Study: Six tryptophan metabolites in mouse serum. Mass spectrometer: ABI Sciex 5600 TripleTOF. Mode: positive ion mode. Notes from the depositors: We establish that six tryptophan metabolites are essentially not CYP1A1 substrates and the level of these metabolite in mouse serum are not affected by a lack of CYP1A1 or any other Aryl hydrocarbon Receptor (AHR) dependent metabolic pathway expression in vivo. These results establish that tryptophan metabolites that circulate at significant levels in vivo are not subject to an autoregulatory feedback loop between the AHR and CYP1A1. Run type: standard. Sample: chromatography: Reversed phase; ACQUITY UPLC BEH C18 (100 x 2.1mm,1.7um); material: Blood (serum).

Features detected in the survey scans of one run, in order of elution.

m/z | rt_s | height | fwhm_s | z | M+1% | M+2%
894.992 | 997 | 3.6e3 | 57 | - | - | -
769.585 | 997 | 3.3e3 | 41 | - | - | -
798.083 | 997 | 2.1e3 | 26 | - | - | -
122.096 | 997 | 1.5e3 | 161 | - | - | -
436.266 | 997 | 1.2e3 | 18 | - | - | -
759.599 | 997 | 1.2e3 | 21 | - | - | -
734.566 | 1000 | 3.7e4 | 197 | 1 | 47 | -
797.613 | 1000 | 4.2e3 | 31 | - | - | -
339.181 | 1000 | 3.3e3 | 73 | - | - | -
756.551 | 1000 | 3.2e3 | 49 | 1 | 59 | -
908.502 | 1000 | 2.8e3 | 26 | - | - | -
770.601 | 1000 | 2.6e3 | 39 | - | - | -
399.769 | 1000 | 2.2e3 | 75 | - | - | -
833.648 | 1000 | 1.9e3 | 26 | - | - | -
825.544 | 1000 | 1.4e3 | 16 | - | - | -
799.625 | 1000 | 1.4e3 | 26 | - | - | -
849.621 | 1000 | 1.2e3 | 16 | - | - | -
818.596 | 1002 | 4.3e3 | 47 | - | - | -
758.155 | 1002 | 2.5e3 | 23 | - | - | -
758.562 | 1002 | 2.2e3 | 34 | - | - | -
877.565 | 1002 | 1.7e3 | 26 | - | - | -
823.639 | 1002 | 1.4e3 | 18 | 1 | 67 | -
808.001 | 1002 | 1.4e3 | 10 | - | - | -
361.166 | 1002 | 1.3e3 | 23 | - | - | -
720.600 | 1002 | 1.1e3 | 28 | - | - | -
786.100 | 1005 | 2.0e3 | 21 | - | - | -
813.552 | 1005 | 1.9e3 | 13 | 2 | 118 | -
890.521 | 1005 | 1.7e3 | 28 | - | - | -
789.538 | 1005 | 1.6e3 | 21 | - | - | -
780.582 | 1005 | 1.5e3 | 28 | - | - | -
504.338 | 1005 | 1.4e3 | 26 | - | - | -
420.262 | 1005 | 1.3e3 | 41 | - | - | -
761.586 | 1008 | 3.5e5 | 124 | 1 | 22 | -
801.549 | 1008 | 3.9e3 | 18 | - | - | -
795.574 | 1008 | 3.0e3 | 39 | 2 | 86 | -
482.405 | 1008 | 1.7e3 | 18 | - | - | -
526.429 | 1008 | 1.6e3 | 10 | - | - | -
355.281 | 1008 | 1.5e3 | 21 | - | - | -
434.764 | 1010 | 2.3e3 | 54 | - | - | -
422.383 | 1010 | 1.4e3 | 23 | - | - | -
